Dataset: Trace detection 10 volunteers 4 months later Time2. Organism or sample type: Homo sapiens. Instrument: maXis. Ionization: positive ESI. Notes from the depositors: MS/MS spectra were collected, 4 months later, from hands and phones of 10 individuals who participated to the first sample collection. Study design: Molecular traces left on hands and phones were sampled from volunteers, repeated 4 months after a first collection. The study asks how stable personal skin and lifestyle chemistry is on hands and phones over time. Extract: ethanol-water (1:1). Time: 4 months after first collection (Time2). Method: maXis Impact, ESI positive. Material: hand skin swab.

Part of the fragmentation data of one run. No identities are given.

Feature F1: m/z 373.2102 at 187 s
peak_mz | intensity
----- | -----
373.209 | 5829
254.140 | 2927
211.167 | 8432
210.122 | 2971
209.155 | 3134
193.157 | 4309
188.101 | 9999
177.089 | 4653
166.088 | 5620
144.076 | 7992
135.114 | 3457
133.086 | 4653
109.100 | 3432
89.059 | 8822

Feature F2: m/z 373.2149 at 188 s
peak_mz | intensity
----- | -----
212.171 | 2202
211.168 | 9999
194.162 | 1520
193.158 | 3798
191.143 | 1399
177.090 | 1421
175.148 | 3701
166.088 | 1695
151.113 | 1421
135.116 | 2534
133.101 | 1531
133.085 | 2995
119.085 | 1949
109.099 | 1774

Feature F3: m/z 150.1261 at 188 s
peak_mz | intensity
----- | -----
150.127 | 9999
135.105 | 1050
133.104 | 376
131.016 | 403
120.085 | 293
114.965 | 271
110.003 | 315
109.065 | 293
109.028 | 376
107.083 | 265
106.112 | 282
91.051 | 332
90.075 | 298
88.012 | 326

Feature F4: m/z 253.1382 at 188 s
peak_mz | intensity
----- | -----
253.141 | 9999
247.092 | 1015
239.099 | 1031
236.126 | 1194
231.053 | 1015
222.069 | 1211
220.140 | 1326
204.090 | 1277
201.085 | 1146
197.077 | 1129
193.080 | 1015
159.068 | 949
141.054 | 998
123.046 | 1178

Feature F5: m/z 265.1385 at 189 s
peak_mz | intensity
----- | -----
265.141 | 9999
246.134 | 929
245.147 | 653
225.111 | 1104
221.154 | 690
215.064 | 947
209.121 | 718
205.083 | 1813
190.058 | 957
173.061 | 1720
160.989 | 635
131.073 | 727
123.074 | 607
109.066 | 579

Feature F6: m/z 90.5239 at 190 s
peak_mz | intensity
----- | -----
88.021 | 9999
88.002 | 1943
79.019 | 5463

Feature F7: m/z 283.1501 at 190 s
peak_mz | intensity
----- | -----
283.154 | 9999
261.036 | 1426
243.034 | 1942
225.155 | 1237
209.087 | 1117
209.056 | 1666
208.088 | 1495
196.095 | 1220
184.021 | 1220
161.092 | 1117
158.101 | 1220
153.088 | 1700
153.064 | 1185
95.087 | 1289

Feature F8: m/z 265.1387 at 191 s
peak_mz | intensity
----- | -----
265.141 | 9999
249.148 | 1726
249.107 | 1726
231.132 | 1479
223.120 | 1787
219.099 | 1001
216.081 | 1063
209.114 | 2219
205.084 | 1510
195.110 | 1110
173.103 | 1957
168.011 | 1048
161.080 | 1078
109.067 | 1063

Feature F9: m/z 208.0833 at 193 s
peak_mz | intensity
----- | -----
208.082 | 9999
201.042 | 2834
193.127 | 2247
191.149 | 2768
191.100 | 3193
189.112 | 2995
171.099 | 6059
164.950 | 2052
149.130 | 2019
125.096 | 5439
123.038 | 2215
109.097 | 2019
102.049 | 2052
99.047 | 2052

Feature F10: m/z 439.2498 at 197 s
peak_mz | intensity
----- | -----
439.254 | 4716
437.248 | 5546
437.233 | 7177
288.154 | 3720
254.140 | 3720
253.132 | 3423
232.126 | 6513
221.138 | 3855
210.108 | 6313
177.111 | 8373
166.085 | 5912
144.076 | 7343
133.084 | 9999
89.057 | 3554

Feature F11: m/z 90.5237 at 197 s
peak_mz | intensity
----- | -----
90.524 | 3217
88.636 | 842
88.520 | 347
88.022 | 2773
81.520 | 3564
79.017 | 9999

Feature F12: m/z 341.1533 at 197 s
peak_mz | intensity
----- | -----
341.153 | 9999
339.230 | 2737
335.830 | 2510
328.139 | 3042
327.822 | 2776
278.098 | 4372
277.219 | 2776
259.107 | 2546
236.117 | 2700
230.043 | 2624
225.054 | 2700
181.052 | 5439
155.070 | 2472
127.114 | 3003

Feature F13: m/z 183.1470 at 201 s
peak_mz | intensity
----- | -----
173.069 | 2654
165.093 | 2254
161.044 | 2328
156.138 | 9999
150.040 | 2218
149.008 | 2218
143.993 | 2181
143.068 | 2291
141.040 | 2944
136.032 | 2763
127.109 | 2218
123.116 | 2436
103.002 | 2291
99.970 | 2690

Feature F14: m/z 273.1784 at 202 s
peak_mz | intensity
----- | -----
273.179 | 7143
271.096 | 2688
255.167 | 7646
239.019 | 2942
237.161 | 9999
236.169 | 2815
213.089 | 2605
205.123 | 2479
200.072 | 2898
168.138 | 3025
159.078 | 2688
136.046 | 2646
118.126 | 2479
86.054 | 2646

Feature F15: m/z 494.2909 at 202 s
peak_mz | intensity
----- | -----
295.083 | 1928
265.161 | 2877
221.140 | 4510
199.124 | 4853
185.081 | 2301
181.049 | 1898
177.111 | 6345
169.048 | 2021
155.101 | 1928
151.039 | 9999
146.090 | 1913
133.086 | 7867
102.066 | 1820
89.058 | 4354

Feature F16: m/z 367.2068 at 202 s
peak_mz | intensity
----- | -----
367.210 | 9999
365.193 | 1930
365.139 | 1022
349.197 | 2422
349.167 | 1050
315.168 | 691
293.135 | 956
277.176 | 994
267.087 | 681
252.131 | 1183
251.124 | 2232
245.166 | 738
235.063 | 681
137.134 | 757

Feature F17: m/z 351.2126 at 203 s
peak_mz | intensity
----- | -----
351.213 | 9999
349.156 | 1204
345.162 | 1104
343.385 | 891
333.203 | 1706
293.167 | 1230
293.128 | 1054
244.151 | 865
231.116 | 916
202.144 | 1142
182.039 | 878
163.023 | 878
159.083 | 978
86.093 | 1468

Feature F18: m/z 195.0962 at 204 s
peak_mz | intensity
----- | -----
195.096 | 9999
187.085 | 1892
185.078 | 1694
162.063 | 1723
150.101 | 1440
149.022 | 1921
143.049 | 1554
138.064 | 1582
133.091 | 1412
127.022 | 1468
113.033 | 1752
101.042 | 1836
95.050 | 2401
95.034 | 2062

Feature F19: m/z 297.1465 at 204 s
peak_mz | intensity
----- | -----
295.152 | 9999
293.677 | 3318
279.194 | 4692
279.138 | 6728
278.156 | 4123
277.158 | 3982
275.089 | 3222
238.121 | 3413
229.081 | 4123
227.095 | 3508
219.082 | 3601
174.086 | 3459
125.129 | 3508
99.081 | 3601

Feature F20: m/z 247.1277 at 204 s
peak_mz | intensity
----- | -----
247.131 | 9999
237.120 | 1109
237.087 | 1109
228.133 | 1837
218.110 | 1074
212.155 | 1092
193.080 | 1351
187.071 | 1074
182.085 | 1507
176.116 | 1092
175.089 | 1577
175.069 | 1109
157.084 | 1438
157.066 | 1092

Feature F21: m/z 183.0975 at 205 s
peak_mz | intensity
----- | -----
183.097 | 9999
175.096 | 1714
171.087 | 2171
161.044 | 1800
159.068 | 1886
156.137 | 3886
151.064 | 2057
151.050 | 3571
150.061 | 2229
142.046 | 1971
137.043 | 1743
102.033 | 1999
95.050 | 1658
85.064 | 1771

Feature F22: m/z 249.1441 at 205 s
peak_mz | intensity
----- | -----
249.147 | 9999
247.139 | 1081
245.094 | 936
233.121 | 1048
229.105 | 1161
226.014 | 936
215.101 | 984
204.081 | 1064
204.050 | 936
191.083 | 1016
182.125 | 1177
174.996 | 984
135.045 | 1000
114.096 | 919

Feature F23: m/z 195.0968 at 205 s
peak_mz | intensity
----- | -----
195.097 | 9999
185.078 | 1625
173.006 | 1472
171.040 | 1649
164.067 | 1371
163.056 | 1446
159.118 | 1599
151.115 | 1421
138.072 | 1498
126.043 | 1802
125.067 | 1446
125.033 | 1446
119.023 | 1319
107.079 | 1498

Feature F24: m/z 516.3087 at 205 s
peak_mz | intensity
----- | -----
514.279 | 5526
481.063 | 3118
353.207 | 3322
307.147 | 3084
285.152 | 3559
267.125 | 3593
221.136 | 5967
209.149 | 2881
199.123 | 5085
177.109 | 7319
155.097 | 3084
146.092 | 4610
133.086 | 7456
89.057 | 9999

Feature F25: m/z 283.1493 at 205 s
peak_mz | intensity
----- | -----
283.151 | 9999
275.096 | 2888
265.145 | 4443
262.092 | 2370
242.097 | 2888
241.110 | 2815
241.085 | 2407
223.171 | 2444
213.089 | 2702
209.015 | 2702
192.055 | 2444
121.101 | 2741
101.059 | 2556
99.041 | 2370

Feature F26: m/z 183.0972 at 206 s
peak_mz | intensity
----- | -----
183.098 | 9999
177.978 | 1792
167.109 | 1817
165.090 | 2673
164.084 | 1925
160.055 | 4091
152.039 | 1604
151.066 | 1738
147.047 | 1631
127.073 | 1684
118.958 | 1550
109.038 | 1711
97.967 | 1738
79.019 | 1738

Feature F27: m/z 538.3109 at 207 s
peak_mz | intensity
----- | -----
530.283 | 1753
527.468 | 2004
516.324 | 2618
459.062 | 1776
301.688 | 1753
265.163 | 2551
243.157 | 2869
221.136 | 1845
215.136 | 1982
177.110 | 5329
155.097 | 2938
133.085 | 9999
102.067 | 3756
89.060 | 6468

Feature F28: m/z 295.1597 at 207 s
peak_mz | intensity
----- | -----
295.160 | 9999
277.156 | 5961
269.699 | 1979
264.116 | 1680
258.160 | 1761
242.140 | 1761
233.081 | 1788
211.083 | 2086
199.086 | 2059
191.113 | 1843
165.090 | 1708
163.074 | 1708
137.060 | 1653
121.037 | 1788

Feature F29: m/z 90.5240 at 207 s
peak_mz | intensity
----- | -----
88.021 | 6044
79.918 | 1363
79.017 | 9999

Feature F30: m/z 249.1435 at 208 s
peak_mz | intensity
----- | -----
249.145 | 9999
240.110 | 1041
232.170 | 939
227.066 | 896
213.130 | 1199
213.060 | 997
208.061 | 911
207.077 | 939
207.023 | 1055
201.909 | 925
193.146 | 1026
184.002 | 983
178.079 | 1156
105.034 | 939
